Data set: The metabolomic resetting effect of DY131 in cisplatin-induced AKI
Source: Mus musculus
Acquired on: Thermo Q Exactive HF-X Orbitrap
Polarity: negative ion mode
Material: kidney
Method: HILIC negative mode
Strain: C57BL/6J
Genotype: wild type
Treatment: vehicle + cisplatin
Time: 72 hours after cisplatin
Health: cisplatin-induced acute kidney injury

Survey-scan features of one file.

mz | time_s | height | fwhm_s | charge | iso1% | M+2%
282.989 | 255 | 8.8e4 | 5 | - | - | -
149.044 | 255 | 7.5e4 | 7 | - | - | -
137.023 | 256 | 7.1e4 | 15 | - | - | -
175.096 | 256 | 4.8e4 | 5 | - | - | -
159.029 | 256 | 3.3e4 | 31 | - | - | -
250.144 | 256 | 1.5e4 | 8 | - | - | -
252.978 | 257 | 1.0e5 | 4 | - | - | -
415.197 | 257 | 6.5e4 | 6 | - | - | -
156.066 | 257 | 6.4e4 | 14 | - | - | -
394.154 | 257 | 5.7e4 | 4 | - | - | -
93.033 | 257 | 3.3e4 | 6 | - | - | -
194.045 | 258 | 1.9e5 | 4 | - | - | -
173.985 | 258 | 2.8e4 | 11 | - | - | -
158.045 | 259 | 2.0e5 | 5 | - | - | -
146.965 | 260 | 1.9e5 | 7 | - | - | -
220.064 | 260 | 6.5e4 | 4 | - | - | -
253.217 | 260 | 3.6e4 | 57 | - | - | -
280.236 | 260 | 2.3e4 | 8 | - | - | -
242.077 | 261 | 1.1e5 | 5 | - | - | -
218.006 | 261 | 5.8e4 | 16 | - | - | -
185.056 | 261 | 4.8e4 | 4 | - | - | -
86.024 | 261 | 4.4e4 | 8 | - | - | -
164.034 | 261 | 2.3e4 | 28 | - | - | -
180.065 | 261 | 2.1e4 | 9 | - | - | -
544.266 | 262 | 1.8e5 | 5 | 1 | 28 | -
174.076 | 263 | 2.3e5 | 4 | - | - | -
203.022 | 263 | 5.1e4 | 17 | - | - | -
258.134 | 263 | 4.6e4 | 7 | - | - | -
177.033 | 264 | 2.0e5 | 7 | - | - | -
306.057 | 264 | 1.5e5 | 4 | - | - | -
643.286 | 264 | 1.3e5 | 4 | - | - | -
200.092 | 264 | 1.1e5 | 7 | - | - | -
319.139 | 264 | 5.7e4 | 6 | - | - | -
147.065 | 264 | 3.5e4 | 9 | - | - | -
139.014 | 264 | 1.9e4 | 7 | - | - | -
295.227 | 264 | 1.3e4 | 7 | - | - | -
152.034 | 265 | 1.5e5 | 64 | - | - | -
191.019 | 265 | 3.1e4 | 10 | - | - | -
190.071 | 265 | 3.1e4 | 5 | - | - | -
216.087 | 265 | 2.5e4 | 13 | - | - | -
107.035 | 265 | 1.6e4 | 6 | - | - | -
267.073 | 266 | 2.4e5 | 4 | - | - | -
96.959 | 266 | 1.4e5 | 14 | - | - | -
129.018 | 266 | 8.7e4 | 18 | - | - | -
109.051 | 266 | 7.4e4 | 9 | - | - | -
199.071 | 266 | 5.6e4 | 20 | - | - | -
293.099 | 266 | 4.8e4 | 8 | - | - | -
259.013 | 266 | 4.4e4 | 8 | - | - | -
210.016 | 266 | 3.8e4 | 7 | - | - | -
110.035 | 267 | 1.3e5 | 26 | - | - | -
131.070 | 267 | 1.2e5 | 7 | - | - | -
193.034 | 267 | 3.0e4 | 7 | - | - | -
163.017 | 267 | 2.7e4 | 10 | - | - | -
307.103 | 268 | 2.4e5 | 6 | - | - | -
218.041 | 268 | 4.6e4 | 4 | - | - | -
329.014 | 268 | 4.3e4 | 4 | - | - | -
297.152 | 268 | 2.1e4 | 10 | - | - | -
144.029 | 269 | 2.0e5 | 10 | - | - | -
595.288 | 269 | 1.7e5 | 5 | - | - | -
423.125 | 269 | 3.3e4 | 5 | - | - | -
238.021 | 269 | 2.5e4 | 7 | - | - | -
191.978 | 269 | 2.0e4 | 10 | - | - | -
88.039 | 270 | 1.5e5 | 66 | - | - | -
126.018 | 270 | 1.1e5 | 8 | - | - | -
95.024 | 270 | 7.6e4 | 17 | - | - | -
402.070 | 270 | 3.5e4 | 9 | - | - | -
284.267 | 270 | 2.3e4 | 25 | - | - | -
147.065 | 271 | 1.6e5 | 5 | - | - | -
188.092 | 271 | 1.5e5 | 4 | - | - | -
297.243 | 271 | 2.7e4 | 6 | - | - | -
162.055 | 271 | 2.7e4 | 19 | - | - | -
184.061 | 271 | 2.0e4 | 17 | - | - | -
383.077 | 271 | 1.7e4 | 7 | - | - | -
108.044 | 271 | 1.6e4 | 6 | - | - | -
140.034 | 272 | 1.8e5 | 8 | - | - | -
170.045 | 272 | 7.1e4 | 12 | - | - | -
308.077 | 272 | 2.9e4 | 8 | - | - | -
250.144 | 272 | 2.5e4 | 23 | - | - | -
180.066 | 272 | 2.2e4 | 5 | - | - | -
362.049 | 272 | 2.1e4 | 7 | - | - | -
193.008 | 272 | 1.7e4 | 15 | - | - | -
168.102 | 272 | 1.6e4 | 22 | - | - | -
619.287 | 273 | 1.1e5 | 5 | - | - | -
86.006 | 273 | 9.0e4 | 12 | - | - | -
112.987 | 273 | 7.5e4 | 5 | - | - | -
597.304 | 274 | 1.7e5 | 4 | - | - | -
203.022 | 274 | 6.2e4 | 13 | - | - | -
132.867 | 274 | 4.6e4 | 21 | - | - | -
363.166 | 274 | 3.6e4 | 7 | - | - | -
381.228 | 274 | 2.0e4 | 6 | - | - | -
179.055 | 275 | 4.6e4 | 6 | - | - | -
409.235 | 275 | 2.3e4 | 7 | - | - | -
256.058 | 276 | 1.9e5 | 6 | - | - | -
220.082 | 276 | 2.8e4 | 8 | - | - | -
185.081 | 276 | 2.6e4 | 8 | - | - | -
234.975 | 276 | 1.8e4 | 11 | - | - | -
218.006 | 277 | 7.3e4 | 16 | 1 | 23 | -
236.078 | 277 | 4.2e4 | 5 | - | - | -
160.910 | 277 | 2.4e4 | 22 | - | - | -
345.039 | 277 | 1.9e4 | 5 | - | - | -
222.098 | 278 | 1.9e5 | 5 | - | - | -
571.287 | 278 | 1.8e5 | 4 | - | - | -
183.015 | 278 | 1.1e5 | 5 | - | - | -
258.075 | 278 | 7.2e4 | 4 | - | - | -
87.019 | 279 | 2.3e5 | 7 | - | - | -
116.933 | 279 | 1.5e5 | 75 | - | - | -
285.094 | 279 | 1.1e5 | 5 | - | - | -
150.015 | 279 | 2.6e4 | 7 | - | - | -
374.992 | 279 | 1.9e4 | 8 | - | - | -
274.002 | 280 | 4.2e4 | 7 | - | - | -
219.976 | 280 | 2.0e4 | 9 | - | - | -
134.864 | 280 | 2.0e4 | 4 | - | - | -
621.332 | 281 | 2.3e4 | 5 | - | - | -
163.024 | 281 | 1.4e4 | 6 | - | - | -
233.154 | 281 | 2.3e4 | 28 | - | - | -
129.055 | 282 | 6.7e4 | 6 | - | - | -
160.060 | 283 | 2.5e5 | 5 | - | - | -
324.093 | 283 | 9.0e4 | 6 | - | - | -
131.034 | 283 | 6.0e4 | 9 | - | - | -
322.060 | 283 | 4.4e4 | 4 | - | - | -
263.076 | 283 | 3.4e4 | 5 | - | - | -
258.055 | 283 | 2.8e4 | 7 | - | - | -
216.050 | 283 | 2.3e4 | 8 | - | - | -
137.034 | 284 | 3.8e4 | 13 | - | - | -
246.074 | 284 | 3.2e4 | 6 | - | - | -
167.012 | 284 | 3.2e4 | 5 | - | - | -
95.951 | 285 | 1.2e5 | 5 | - | - | -
183.015 | 285 | 1.0e5 | 6 | - | - | -
125.899 | 285 | 9.0e4 | 43 | - | - | -
270.007 | 285 | 6.8e4 | 7 | - | - | -
191.019 | 285 | 6.1e4 | 6 | - | - | -
173.985 | 285 | 5.1e4 | 15 | - | - | -
250.963 | 285 | 3.1e4 | 4 | - | - | -
237.973 | 285 | 2.8e4 | 5 | - | - | -
436.087 | 286 | 2.6e5 | 4 | - | - | -
328.980 | 286 | 2.1e5 | 4 | - | - | -
78.958 | 286 | 1.5e5 | 4 | - | - | -
185.056 | 286 | 1.2e5 | 6 | - | - | -
94.979 | 286 | 9.4e4 | 6 | - | - | -
150.041 | 286 | 7.9e4 | 5 | - | - | -
269.212 | 286 | 1.9e4 | 14 | - | - | -
186.076 | 287 | 2.0e5 | 11 | - | - | -
123.901 | 287 | 2.0e5 | 49 | - | - | -
314.064 | 288 | 2.0e5 | 3 | - | - | -
187.097 | 288 | 5.2e4 | 25 | - | - | -
260.077 | 289 | 2.2e5 | 7 | - | - | -
288.076 | 289 | 1.4e5 | 6 | - | - | -
156.065 | 289 | 3.8e4 | 43 | - | - | -
228.064 | 289 | 1.9e4 | 5 | - | - | -
102.018 | 290 | 7.9e4 | 19 | - | - | -
184.061 | 290 | 2.0e4 | 8 | - | - | -
160.060 | 291 | 2.2e5 | 5 | - | - | -
208.118 | 291 | 1.5e5 | 4 | - | - | -
212.089 | 291 | 9.4e4 | 5 | - | - | -
198.089 | 291 | 4.5e4 | 4 | - | - | -
161.045 | 292 | 1.2e5 | 9 | - | - | -
124.039 | 292 | 8.9e4 | 68 | - | - | -
190.995 | 293 | 4.6e4 | 5 | - | - | -
316.116 | 293 | 2.9e4 | 6 | - | - | -
172.060 | 293 | 1.3e5 | 8 | - | - | -
109.051 | 293 | 5.2e4 | 10 | - | - | -
100.003 | 293 | 4.7e4 | 40 | - | - | -
105.978 | 293 | 4.1e4 | 3 | - | - | -
144.029 | 294 | 1.2e5 | 9 | - | - | -
126.018 | 294 | 6.9e4 | 6 | - | - | -
78.958 | 294 | 5.3e4 | 4 | - | - | -
163.024 | 294 | 2.5e4 | 8 | - | - | -
123.901 | 295 | 2.3e5 | 22 | - | - | -
283.077 | 295 | 1.1e5 | 5 | - | - | -
409.182 | 295 | 5.9e4 | 5 | - | - | -
256.059 | 295 | 5.0e4 | 4 | - | - | -
304.097 | 296 | 1.1e5 | 5 | 1 | 25 | -
251.088 | 296 | 6.9e4 | 5 | - | - | -
341.083 | 298 | 2.6e5 | 9 | - | - | -
230.102 | 298 | 1.9e5 | 7 | - | - | -
314.064 | 298 | 8.2e4 | 15 | - | - | -
316.062 | 298 | 3.6e4 | 6 | - | - | -
139.025 | 299 | 1.1e5 | 6 | - | - | -
91.028 | 299 | 2.1e4 | 6 | - | - | -
168.102 | 299 | 2.0e4 | 19 | - | - | -
327.180 | 300 | 4.2e4 | 15 | - | - | -
172.957 | 301 | 4.1e4 | 24 | - | - | -
212.090 | 301 | 3.6e4 | 5 | - | - | -
342.087 | 301 | 3.1e4 | 7 | - | - | -
289.079 | 301 | 2.5e4 | 6 | - | - | -
233.154 | 301 | 2.1e4 | 8 | - | - | -
177.039 | 301 | 1.9e4 | 4 | - | - | -
203.022 | 302 | 9.8e4 | 29 | - | - | -
174.991 | 302 | 9.2e4 | 26 | - | - | -
284.267 | 302 | 2.7e4 | 21 | - | - | -
199.169 | 302 | 2.0e4 | 39 | - | - | -
181.047 | 303 | 1.2e5 | 5 | - | - | -
122.975 | 303 | 9.2e4 | 21 | - | - | -
127.896 | 303 | 4.0e4 | 22 | - | - | -
214.002 | 303 | 3.8e4 | 8 | - | - | -
149.944 | 303 | 2.2e4 | 7 | - | - | -
174.076 | 304 | 2.9e5 | 6 | - | - | -
132.867 | 304 | 4.2e4 | 12 | - | - | -
206.154 | 304 | 4.2e4 | 65 | - | - | -
361.150 | 304 | 3.6e4 | 5 | - | - | -
274.051 | 304 | 2.7e4 | 6 | - | - | -
223.056 | 304 | 1.5e5 | 7 | - | - | -
321.130 | 304 | 1.3e5 | 7 | - | - | -
74.023 | 304 | 1.2e5 | 9 | - | - | -
397.145 | 304 | 5.1e4 | 5 | - | - | -
245.038 | 304 | 5.1e4 | 8 | - | - | -
109.039 | 304 | 5.0e4 | 15 | - | - | -
340.124 | 304 | 4.9e4 | 7 | - | - | -
318.050 | 304 | 4.9e4 | 8 | - | - | -
343.112 | 304 | 3.6e4 | 6 | - | - | -
92.024 | 304 | 3.3e4 | 19 | - | - | -
118.040 | 304 | 2.9e4 | 14 | - | - | -
185.081 | 304 | 2.5e4 | 8 | - | - | -
82.029 | 304 | 2.1e4 | 19 | - | - | -
370.135 | 304 | 1.6e4 | 5 | - | - | -
158.045 | 305 | 2.6e5 | 26 | - | - | -
299.072 | 305 | 1.4e5 | 8 | - | - | -
220.995 | 305 | 4.8e4 | 17 | - | - | -
295.114 | 305 | 4.4e4 | 4 | - | - | -
134.864 | 305 | 2.8e4 | 14 | - | - | -
236.077 | 305 | 2.5e4 | 4 | - | - | -
207.050 | 305 | 2.0e4 | 19 | - | - | -
202.025 | 306 | 7.9e4 | 31 | - | - | -
129.055 | 306 | 7.4e4 | 19 | - | - | -
112.998 | 307 | 7.6e4 | 10 | - | - | -
211.001 | 307 | 4.9e4 | 5 | - | - | -
197.042 | 307 | 4.4e4 | 17 | - | - | -
226.995 | 307 | 4.2e4 | 6 | - | - | -
154.036 | 307 | 3.5e4 | 18 | - | - | -
359.014 | 307 | 2.0e4 | 13 | - | - | -
146.965 | 308 | 1.8e5 | 9 | - | - | -
139.025 | 308 | 1.2e5 | 6 | - | - | -
254.015 | 308 | 5.8e4 | 18 | - | - | -
102.018 | 309 | 1.6e5 | 7 | - | - | -
125.899 | 309 | 9.2e4 | 22 | - | - | -
269.212 | 309 | 2.2e4 | 21 | - | - | -
259.012 | 309 | 2.1e4 | 7 | - | - | -
165.055 | 309 | 1.9e4 | 16 | - | - | -
244.066 | 310 | 1.1e5 | 5 | - | - | -
306.033 | 310 | 3.9e4 | 6 | - | - | -
374.991 | 310 | 3.1e4 | 20 | - | - | -
233.154 | 310 | 2.4e4 | 6 | - | - | -
245.992 | 311 | 2.4e4 | 4 | - | - | -
212.067 | 311 | 2.2e4 | 4 | - | - | -
187.097 | 312 | 3.7e4 | 9 | - | - | -
230.102 | 313 | 8.7e4 | 5 | - | - | -
126.018 | 313 | 8.0e4 | 11 | - | - | -
369.120 | 313 | 6.9e4 | 5 | - | - | -
144.029 | 314 | 2.0e5 | 17 | - | - | -
340.124 | 314 | 1.7e5 | 4 | - | - | -
366.108 | 314 | 8.8e4 | 4 | - | - | -
263.077 | 314 | 7.0e4 | 3 | - | - | -
302.072 | 314 | 6.4e4 | 4 | - | - | -
150.041 | 314 | 6.1e4 | 10 | - | - | -
71.013 | 314 | 5.5e4 | 5 | - | - | -
137.034 | 314 | 4.8e4 | 5 | - | - | -
96.008 | 314 | 3.6e4 | 5 | - | - | -
177.039 | 314 | 3.2e4 | 10 | - | - | -
315.080 | 314 | 2.7e4 | 7 | - | - | -
365.085 | 315 | 1.9e5 | 7 | - | - | -
88.003 | 315 | 1.6e5 | 15 | - | - | -
211.001 | 315 | 8.0e4 | 3 | - | - | -
411.983 | 316 | 1.5e5 | 7 | - | - | -
188.055 | 316 | 7.4e4 | 14 | - | - | -
874.093 | 317 | 2.9e5 | 4 | - | - | -
624.064 | 317 | 2.7e5 | 4 | - | - | -
281.996 | 317 | 2.6e5 | 5 | - | - | -
106.980 | 317 | 2.0e5 | 4 | - | - | -
749.080 | 317 | 1.8e5 | 4 | - | - | -
117.018 | 317 | 1.7e5 | 6 | - | - | -
999.110 | 317 | 1.7e5 | 4 | - | - | -
81.952 | 317 | 1.5e5 | 4 | - | - | -
501.047 | 317 | 1.3e5 | 4 | - | - | -
876.093 | 317 | 1.1e5 | 4 | - | - | -
346.989 | 317 | 9.6e4 | 5 | - | - | -
206.010 | 317 | 7.7e4 | 6 | - | - | -
80.964 | 317 | 5.0e4 | 4 | - | - | -
78.958 | 318 | 1.2e5 | 7 | - | - | -
256.236 | 318 | 7.3e4 | 89 | - | - | -
109.039 | 318 | 5.1e4 | 14 | - | - | -
152.995 | 319 | 9.3e4 | 9 | - | - | -
396.006 | 319 | 5.9e4 | 7 | - | - | -
359.051 | 320 | 7.9e4 | 13 | - | - | -
260.023 | 321 | 2.4e5 | 4 | - | - | -
271.003 | 321 | 2.2e5 | 9 | - | - | -
122.975 | 321 | 1.0e5 | 8 | - | - | -
178.050 | 321 | 6.6e4 | 113 | - | - | -
286.977 | 321 | 6.3e4 | 6 | - | - | -
377.099 | 321 | 4.9e4 | 6 | - | - | -
221.066 | 321 | 4.9e4 | 13 | - | - | -
279.233 | 322 | 1.5e5 | 126 | - | - | -
127.014 | 322 | 7.0e4 | 48 | - | - | -
364.091 | 322 | 5.7e4 | 4 | - | - | -
104.042 | 322 | 5.0e4 | 11 | - | - | -
191.019 | 322 | 4.9e4 | 8 | - | - | -
297.243 | 322 | 3.1e4 | 13 | - | - | -
325.183 | 322 | 2.2e4 | 11 | - | - | -
366.108 | 323 | 1.6e5 | 6 | - | - | -
286.024 | 323 | 8.8e4 | 4 | - | - | -
94.029 | 323 | 4.7e4 | 86 | - | - | -
139.025 | 323 | 3.2e4 | 6 | - | - | -
400.077 | 323 | 3.1e4 | 6 | - | - | -
170.045 | 323 | 3.0e4 | 12 | - | - | -
74.023 | 323 | 2.8e4 | 6 | - | - | -
165.054 | 323 | 2.7e4 | 12 | - | - | -
123.901 | 324 | 2.1e5 | 11 | - | - | -
143.034 | 324 | 2.0e5 | 7 | - | - | -
296.134 | 324 | 1.9e5 | 3 | - | - | -
85.028 | 324 | 1.5e5 | 7 | - | - | -
105.018 | 324 | 1.3e5 | 14 | - | - | -
182.031 | 324 | 1.1e5 | 8 | - | - | -
274.060 | 324 | 1.0e5 | 4 | - | - | -
125.899 | 324 | 9.6e4 | 12 | - | - | -
71.013 | 324 | 6.5e4 | 7 | - | - | -
192.033 | 324 | 6.3e4 | 6 | - | - | -
158.909 | 324 | 4.6e4 | 9 | - | - | -
133.013 | 324 | 4.2e4 | 11 | - | - | -
156.066 | 324 | 3.4e4 | 11 | - | - | -
163.024 | 324 | 3.0e4 | 10 | - | - | -
269.212 | 324 | 2.8e4 | 12 | - | - | -
149.044 | 325 | 1.6e5 | 5 | - | - | -
323.097 | 325 | 9.8e4 | 6 | - | - | -
302.072 | 326 | 6.4e4 | 10 | - | - | -
177.039 | 326 | 5.8e4 | 14 | - | - | -
159.029 | 327 | 5.1e4 | 6 | - | - | -
96.008 | 327 | 4.4e4 | 14 | - | - | -
127.896 | 327 | 3.5e4 | 7 | - | - | -
276.072 | 327 | 3.2e4 | 5 | - | - | -
129.055 | 327 | 6.9e4 | 33 | - | - | -
167.012 | 327 | 5.2e4 | 8 | - | - | -
100.003 | 327 | 3.8e4 | 8 | - | - | -
290.058 | 327 | 2.0e4 | 6 | - | - | -
350.108 | 327 | 1.9e4 | 4 | - | - | -
132.029 | 328 | 5.3e4 | 5 | - | - | -
341.083 | 328 | 4.4e4 | 11 | - | - | -
259.013 | 328 | 2.3e4 | 6 | - | - | -
146.965 | 329 | 1.7e5 | 6 | - | - | -
196.001 | 329 | 1.0e5 | 12 | - | - | -
315.081 | 329 | 9.5e4 | 6 | - | - | -
96.968 | 329 | 7.7e4 | 11 | - | - | -
174.991 | 329 | 7.2e4 | 14 | - | - | -
288.061 | 329 | 5.2e4 | 7 | - | - | -
197.042 | 329 | 2.8e4 | 5 | - | - | -
229.082 | 330 | 1.8e5 | 12 | - | - | -
199.968 | 330 | 7.8e4 | 6 | - | - | -
237.091 | 330 | 5.1e4 | 11 | - | - | -
254.015 | 330 | 4.2e4 | 6 | - | - | -
287.052 | 331 | 8.5e4 | 5 | - | - | -
227.102 | 331 | 5.1e4 | 4 | - | - | -
336.024 | 331 | 1.9e4 | 5 | - | - | -
337.044 | 332 | 2.5e5 | 4 | - | - | -
309.170 | 332 | 3.9e4 | 7 | - | - | -
150.041 | 333 | 2.4e5 | 12 | - | - | -
109.051 | 333 | 1.5e5 | 4 | - | - | -
85.003 | 333 | 8.9e4 | 16 | - | - | -
142.050 | 333 | 8.6e4 | 32 | - | - | -
110.024 | 333 | 8.1e4 | 89 | - | - | -
172.957 | 333 | 7.0e4 | 3 | - | - | -
91.029 | 333 | 2.9e4 | 9 | - | - | -
148.039 | 334 | 4.1e4 | 7 | - | - | -
140.034 | 334 | 3.3e4 | 15 | - | - | -
202.938 | 335 | 2.8e5 | 6 | - | - | -
204.936 | 335 | 1.0e5 | 6 | - | - | -
314.980 | 335 | 6.8e4 | 9 | - | - | -
231.098 | 336 | 1.2e5 | 4 | - | - | -
746.852 | 337 | 2.9e5 | 4 | - | - | -
784.787 | 337 | 2.7e5 | 5 | - | - | -
588.834 | 337 | 2.7e5 | 5 | - | - | -
882.764 | 337 | 1.9e5 | 5 | - | - | -
786.785 | 337 | 1.8e5 | 5 | - | - | -
884.762 | 337 | 1.8e5 | 5 | - | - | -
143.969 | 337 | 1.8e5 | 5 | - | - | -
157.532 | 337 | 1.7e5 | 7 | - | - | -
604.864 | 337 | 1.6e5 | 5 | - | - | -
132.945 | 337 | 1.1e5 | 7 | - | - | -
980.741 | 337 | 1.0e5 | 4 | - | - | -
312.932 | 337 | 8.3e4 | 5 | - | - | -
688.809 | 338 | 1.9e5 | 5 | - | - | -
508.887 | 338 | 1.2e5 | 5 | - | - | -
392.879 | 338 | 1.1e5 | 8 | - | - | -
590.831 | 338 | 8.4e4 | 6 | - | - | -
156.450 | 338 | 2.2e5 | 6 | - | - | -
294.902 | 338 | 1.1e5 | 9 | - | - | -
490.856 | 338 | 9.5e4 | 9 | - | - | -
129.018 | 339 | 9.1e4 | 9 | - | - | -
179.037 | 339 | 7.4e4 | 9 | - | - | -
102.018 | 340 | 5.3e4 | 5 | - | - | -
177.039 | 340 | 3.9e4 | 28 | - | - | -
185.118 | 340 | 2.9e4 | 7 | - | - | -
114.935 | 341 | 2.4e5 | 31 | - | - | -
244.093 | 341 | 1.2e5 | 4 | - | - | -
96.008 | 341 | 4.1e4 | 30 | - | - | -
125.034 | 341 | 3.9e4 | 8 | - | - | -
149.044 | 341 | 3.4e4 | 4 | - | - | -
350.869 | 341 | 2.9e4 | 8 | - | - | -
448.847 | 341 | 1.8e4 | 6 | - | - | -
173.056 | 342 | 1.8e5 | 4 | - | - | -
242.043 | 342 | 8.9e4 | 5 | - | - | -
253.092 | 342 | 5.3e4 | 4 | - | - | -
167.012 | 342 | 3.2e4 | 8 | - | - | -
